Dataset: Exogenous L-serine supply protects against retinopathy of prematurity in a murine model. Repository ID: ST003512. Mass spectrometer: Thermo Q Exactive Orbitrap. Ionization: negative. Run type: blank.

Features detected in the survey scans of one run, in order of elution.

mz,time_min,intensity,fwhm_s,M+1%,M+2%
118.926,24.71,5.9e3,121,-,-
76.957,24.73,1.4e4,19,-,-
147.028,24.73,7.0e3,14,-,-
94.995,24.75,2.6e4,8,-,-
221.834,24.75,5.6e3,41,-,-
120.019,24.80,3.4e4,44,-,-
172.997,24.80,3.1e4,16,-,-
94.962,24.80,2.7e4,8,-,-
154.981,24.80,1.6e4,15,-,-
76.981,24.80,1.4e4,47,-,-
172.998,24.87,3.0e4,4,-,-
74.993,24.89,1.6e4,56,-,-
276.931,24.89,5.4e3,28,-,-
147.028,24.91,8.6e3,30,-,-
216.921,24.94,1.1e4,26,-,-
136.935,24.96,1.9e4,26,-,-
121.039,25.01,5.7e3,10,-,-
119.040,25.03,1.3e4,18,-,-
391.907,25.03,5.6e3,80,-,-
372.834,25.03,5.6e3,116,-,-
172.998,25.10,3.1e4,18,-,-
154.981,25.10,1.7e4,17,-,-
93.000,25.10,5.3e3,85,-,-
78.364,25.12,7.2e3,56,-,-
327.179,25.12,6.3e3,58,-,-
88.466,25.12,5.9e3,40,-,-
298.155,25.15,1.1e4,198,-,-
173.960,25.17,9.1e3,120,-,-
274.880,25.17,8.8e3,8,-,-
176.928,25.22,2.0e4,318,-,-
76.957,25.22,1.5e4,14,-,-
221.835,25.22,6.2e3,41,-,-
208.834,25.22,5.5e3,74,-,-
84.477,25.24,6.5e3,11,-,-
354.865,25.24,5.6e3,143,-,-
341.195,25.24,5.5e3,132,-,-
154.912,25.28,1.6e4,23,-,-
310.877,25.38,5.4e3,42,-,-
120.019,25.44,3.2e4,30,-,-
154.911,25.44,1.8e4,40,-,-
274.879,25.47,1.0e4,44,-,-
84.478,25.47,6.0e3,34,-,-
196.934,25.49,2.1e4,263,-,-
78.364,25.49,5.8e3,23,-,-
78.364,25.51,6.5e3,29,-,-
78.958,25.58,3.2e4,45,-,-
90.009,25.58,6.1e3,16,-,-
173.960,25.60,9.0e3,22,-,-
216.920,25.63,1.2e4,75,-,-
252.929,25.65,5.7e3,15,-,-
136.935,25.69,2.0e4,36,-,-
175.061,25.69,6.3e3,8,-,-
149.045,25.69,6.1e3,10,-,-
118.941,25.74,6.0e3,34,-,-
221.835,25.76,5.9e3,38,-,-
74.992,25.85,1.5e4,37,-,-
172.928,25.85,7.3e3,78,-,-
166.061,25.88,6.1e3,15,-,-
90.009,25.88,5.8e3,15,-,-
84.480,25.90,7.0e3,48,-,-
134.008,25.90,5.7e3,104,-,-
78.364,25.92,6.0e3,40,-,-
136.935,25.95,2.2e4,47,-,-
173.960,25.95,9.5e3,16,-,-
172.998,25.97,3.4e4,41,-,-
154.981,25.97,1.8e4,26,-,-
121.020,25.97,6.9e3,18,-,-
88.465,25.97,6.0e3,5,-,-
104.986,25.97,5.5e3,30,-,-
78.973,25.99,7.9e3,51,-,-
90.986,25.99,5.8e3,183,-,-
84.480,26.01,6.7e3,33,-,-
336.868,26.01,5.5e3,19,-,-
258.880,26.04,7.9e3,36,-,-
90.954,26.04,5.6e3,71,-,-
172.916,26.08,3.7e4,30,-,-
76.957,26.08,1.3e4,30,-,-
118.993,26.08,1.3e4,30,-,-
353.866,26.08,5.6e3,16,-,-
120.019,26.11,3.5e4,86,-,-
149.045,26.13,6.9e3,19,-,-
88.039,26.13,5.3e3,49,-,-
78.364,26.17,7.2e3,26,-,-
88.466,26.17,6.0e3,40,-,-
132.866,26.20,9.0e3,167,-,-
175.061,26.24,5.8e3,33,-,-
88.466,26.24,5.6e3,55,-,-
76.981,26.27,1.5e4,56,-,-
75.007,26.27,9.0e3,8,-,-
161.046,26.27,5.4e3,7,-,-
172.997,26.29,3.4e4,15,-,-
154.980,26.29,1.8e4,15,-,-
119.039,26.29,1.4e4,37,-,-
84.481,26.29,6.6e3,14,-,-
177.077,26.29,5.6e3,17,-,-
74.992,26.43,1.5e4,16,-,-
78.364,26.43,6.7e3,29,-,-
90.986,26.43,5.8e3,74,-,-
280.938,26.45,5.4e3,14,-,-
154.981,26.47,1.8e4,41,-,-
84.482,26.54,6.8e3,31,-,-
138.066,26.54,5.5e3,58,-,-
154.910,26.59,1.6e4,37,-,-
121.020,26.59,7.0e3,36,-,-
88.467,26.59,5.6e3,19,-,-
172.998,26.61,3.2e4,22,-,-
76.981,26.61,1.6e4,41,-,-
175.061,26.66,6.3e3,29,-,-
76.956,26.68,1.5e4,16,-,-
131.035,26.68,1.2e4,19,-,-
74.993,26.70,1.6e4,112,-,-
147.010,26.70,5.4e3,78,-,-
172.999,26.72,2.1e4,12,-,-
216.920,26.72,8.7e3,7,-,-
118.941,26.72,5.9e3,27,-,-
154.911,26.75,1.8e4,14,-,-
118.992,26.75,1.4e4,16,-,-
224.877,26.75,5.8e3,152,-,-
149.045,26.75,5.7e3,19,-,-
78.364,26.77,7.1e3,26,-,-
172.997,26.79,3.1e4,7,-,-
173.960,26.79,1.0e4,37,-,-
166.061,26.79,7.0e3,15,-,-
69.899,26.79,5.8e3,67,-,-
390.836,26.81,5.8e3,71,-,-
121.020,26.86,5.9e3,15,-,-
513.164,26.86,5.9e3,136,-,-
113.034,26.86,5.9e3,38,-,-
352.856,26.88,5.7e3,44,-,-
216.920,26.91,1.0e4,22,-,-
94.995,26.93,2.6e4,7,-,-
322.861,26.95,7.6e3,40,-,-
90.986,26.95,6.3e3,19,-,-
176.950,26.97,5.7e3,85,-,-
344.852,26.97,5.5e3,26,-,-
172.997,27.00,3.1e4,11,-,-
84.482,27.00,8.1e3,22,-,-
78.364,27.00,6.8e3,8,-,-
147.028,27.02,6.9e3,84,-,-
88.466,27.02,6.6e3,26,-,-
154.911,27.04,1.8e4,22,-,-
118.992,27.04,1.4e4,22,-,-
350.844,27.04,5.9e3,51,-,-
232.859,27.04,5.6e3,70,-,-
136.935,27.07,2.3e4,16,-,-
221.838,27.07,6.4e3,73,-,-
178.061,27.07,5.5e3,16,-,-
120.019,27.09,3.5e4,25,-,-
90.954,27.09,6.1e3,55,-,-
149.045,27.09,5.9e3,14,-,-
172.914,27.11,2.3e4,31,-,-
312.905,27.13,6.9e3,42,-,-
172.998,27.20,3.5e4,23,-,-
119.039,27.20,1.4e4,27,-,-
69.899,27.20,5.5e3,36,-,-
84.482,27.23,7.8e3,27,-,-
175.061,27.25,9.5e3,26,-,-
149.045,27.25,9.2e3,10,-,-
201.077,27.25,6.6e3,15,-,-
148.972,27.29,2.4e4,288,-,-
222.926,27.29,5.9e3,62,-,-
173.960,27.32,1.0e4,43,-,-
216.920,27.34,9.0e3,15,-,-
121.020,27.34,6.6e3,19,-,-
390.836,27.38,6.9e3,22,-,-
258.880,27.38,5.3e3,16,-,-
175.061,27.41,8.6e3,10,-,-
84.019,27.41,5.4e3,15,-,-
179.056,27.41,5.4e3,25,-,-
131.035,27.43,1.5e4,43,-,-
189.077,27.43,8.0e3,62,-,-
196.902,27.43,6.7e3,18,-,-
161.045,27.43,6.5e3,12,-,-
149.046,27.45,6.7e3,8,-,-
119.024,27.45,6.4e3,5,-,-
154.911,27.47,1.8e4,37,-,-
76.957,27.47,1.5e4,63,-,-
118.992,27.47,1.4e4,37,-,-
121.020,27.50,5.6e3,33,-,-
172.997,27.54,3.4e4,19,-,-
154.981,27.54,1.8e4,17,-,-
78.365,27.54,6.9e3,26,-,-
119.039,27.57,1.3e4,19,-,-
84.483,27.57,7.4e3,18,-,-
90.986,27.57,6.0e3,58,-,-
216.920,27.61,9.3e3,14,-,-
78.364,27.61,6.9e3,56,-,-
179.982,27.61,5.5e3,36,-,-
136.935,27.66,2.2e4,71,-,-
168.987,27.66,5.3e3,105,-,-
161.045,27.73,5.6e3,14,-,-
84.483,27.78,6.8e3,14,-,-
290.877,27.78,5.4e3,119,-,-
272.875,27.80,5.4e3,53,-,-
76.981,27.84,1.3e4,31,-,-
216.920,27.84,9.2e3,11,-,-
149.045,27.84,8.9e3,22,-,-
161.045,27.84,6.6e3,10,-,-
173.960,27.87,8.9e3,15,-,-
78.365,27.89,7.3e3,31,-,-
